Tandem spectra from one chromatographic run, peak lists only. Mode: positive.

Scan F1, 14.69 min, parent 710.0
++++ above 60% of base peak: 691.2; 692.2
+++ 25-60%: 673.2; 674.2
++ 5-25%: 677.2; 559.5; 660.6; 674.9; 693.4; 654.4

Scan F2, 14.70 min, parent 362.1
++++ above 60% of base peak: 352.8; 344.3
+++ 25-60%: 323.3; 230.1; 238.8; 223.2; 151.1
++ 5-25%: 250.9; 345.2; 330.2

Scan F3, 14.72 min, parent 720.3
++++ above 60% of base peak: 702.3
+++ 25-60%: 599.3
++ 5-25%: 581.2; 701.7; 687.4
+ below 5%: 563.3; 598.5; 493.2; 684.1; 688.3

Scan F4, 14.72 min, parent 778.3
++++ above 60% of base peak: 599.3; 581.2
+++ 25-60%: 746.3; 680.3; 549.2; 760.3
++ 5-25%: 734.4; 747.5; 759.3; 681.5

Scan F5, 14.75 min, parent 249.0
++++ above 60% of base peak: 231.1; 213.1; 189.2
+++ 25-60%: 132.9; 203.0; 187.1
++ 5-25%: 149.0; 147.0; 179.0; 134.9

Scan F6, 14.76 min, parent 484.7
++++ above 60% of base peak: 306.1; 446.8; 466.4; 449.1
+++ 25-60%: 367.9; 467.2; 405.2; 447.6; 365.2; 425.1

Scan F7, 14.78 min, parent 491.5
++++ above 60% of base peak: 391.1
+++ 25-60%: 373.1; 257.1
++ 5-25%: 357.3; 392.1; 473.2; 374.1; 375.1; 156.9
+ below 5%: 355.2

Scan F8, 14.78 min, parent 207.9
++++ above 60% of base peak: 204.7; 190.2; 134.9; 192.9
+++ 25-60%: 152.0; 166.0
++ 5-25%: 151.0; 200.5; 165.0; 180.2

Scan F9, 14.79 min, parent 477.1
++++ above 60% of base peak: 459.1
+++ 25-60%: 359.1; 357.1
++ 5-25%: 458.4; 342.4; 339.1; 341.7; 397.1; 441.1; 433.3

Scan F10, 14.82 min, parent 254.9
++++ above 60% of base peak: 237.2
+++ 25-60%: 213.0; 197.3; 185.0; 227.2
++ 5-25%: 171.0; 209.2; 211.1; 254.6; 199.0

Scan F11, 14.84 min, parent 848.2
++++ above 60% of base peak: 599.2; 581.2
+++ 25-60%: 830.0
++ 5-25%: 563.3; 803.4; 812.2
+ below 5%: 768.1; 545.4; 750.4; 804.5

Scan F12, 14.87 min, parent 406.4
++++ above 60% of base peak: 350.2; 362.2
++ 5-25%: 351.3; 363.2; 154.9
+ below 5%: 374.1; 163.1; 388.1; 235.0; 208.9

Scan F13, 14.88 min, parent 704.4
++++ above 60% of base peak: 685.3
+++ 25-60%: 667.3
++ 5-25%: 686.3; 668.3
+ below 5%: 649.4

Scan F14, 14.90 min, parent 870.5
++++ above 60% of base peak: 621.4; 852.4; 826.4; 421.2
++ 5-25%: 853.5; 740.3; 639.5; 851.7; 827.4; 808.3

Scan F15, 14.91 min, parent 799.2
++++ above 60% of base peak: 559.1; 767.3
+++ 25-60%: 781.3; 573.0
++ 5-25%: 374.0; 780.3; 362.0
+ below 5%: 562.0; 388.0; 623.6

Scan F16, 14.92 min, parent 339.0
++++ above 60% of base peak: 320.3; 321.0; 301.2
+++ 25-60%: 303.3; 317.5; 221.5; 302.3
++ 5-25%: 191.4; 296.4; 218.9

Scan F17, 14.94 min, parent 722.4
++++ above 60% of base peak: 600.3; 703.2; 582.3
+++ 25-60%: 599.5
++ 5-25%: 581.4; 678.4; 702.3; 704.2; 564.3; 601.2

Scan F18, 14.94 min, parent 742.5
++++ above 60% of base peak: 421.2; 621.3
+++ 25-60%: 639.4; 622.4
++ 5-25%: 542.2; 724.4; 422.3; 593.4; 541.2; 380.6

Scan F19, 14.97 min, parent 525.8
++++ above 60% of base peak: 370.5
+++ 25-60%: 507.2; 508.5; 480.2
++ 5-25%: 489.1; 394.7; 482.2; 517.4; 405.2; 516.6

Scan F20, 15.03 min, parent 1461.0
++++ above 60% of base peak: 740.2
+++ 25-60%: 758.3
++ 5-25%: 759.2; 741.2; 558.0; 540.3; 757.7
+ below 5%: 1441.6; 1415.3; 760.4

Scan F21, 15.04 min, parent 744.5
++++ above 60% of base peak: 622.3
+++ 25-60%: 422.2; 421.3
++ 5-25%: 640.5; 621.3; 623.3; 725.4; 543.3; 639.6; 594.5

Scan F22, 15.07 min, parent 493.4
++++ above 60% of base peak: 393.1
+++ 25-60%: 359.2
++ 5-25%: 394.2; 475.1; 259.1; 333.2
+ below 5%: 360.2; 449.1; 341.1

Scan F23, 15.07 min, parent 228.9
++++ above 60% of base peak: 211.0
+++ 25-60%: 151.2; 173.0; 144.9; 201.2
++ 5-25%: 158.9; 194.0; 193.3; 130.1; 216.9

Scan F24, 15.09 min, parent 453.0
++++ above 60% of base peak: 221.1; 319.2
+++ 25-60%: 420.4; 434.9
++ 5-25%: 280.3; 443.8; 421.4; 382.4; 434.3; 453.3

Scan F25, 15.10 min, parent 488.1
++++ above 60% of base peak: 469.5; 402.1
+++ 25-60%: 470.2; 487.7; 328.4; 235.9; 478.3; 451.3; 332.3; 164.3

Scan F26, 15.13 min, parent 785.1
++++ above 60% of base peak: 753.3; 559.2
++ 5-25%: 724.7; 374.0; 726.2; 767.5; 558.6
+ below 5%: 766.2; 749.3; 748.4

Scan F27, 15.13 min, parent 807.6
++++ above 60% of base peak: 749.4
+++ 25-60%: 690.3; 750.4
++ 5-25%: 691.4; 581.3; 547.4; 775.4; 549.4; 548.8; 748.5

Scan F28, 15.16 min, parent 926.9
++++ above 60% of base peak: 908.1; 909.0
+++ 25-60%: 858.6
++ 5-25%: 911.0; 691.2; 845.5; 473.2; 797.8; 670.2; 480.7

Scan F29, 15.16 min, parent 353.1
++++ above 60% of base peak: 335.1; 336.9; 343.9
+++ 25-60%: 302.7; 281.8; 270.1; 344.7; 345.6; 287.2; 324.6

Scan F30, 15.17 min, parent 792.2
++++ above 60% of base peak: 599.3; 581.1
++ 5-25%: 735.3; 563.3; 774.2; 773.4; 734.3; 759.0
+ below 5%: 741.0; 676.6

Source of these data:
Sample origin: Hyalidium penicilliforme
MS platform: LTQ Advantage Max spectrometer
Run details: method: LTQ Advantage Max
Dataset: Cyanobacteria, Hyalidium penicilliforme
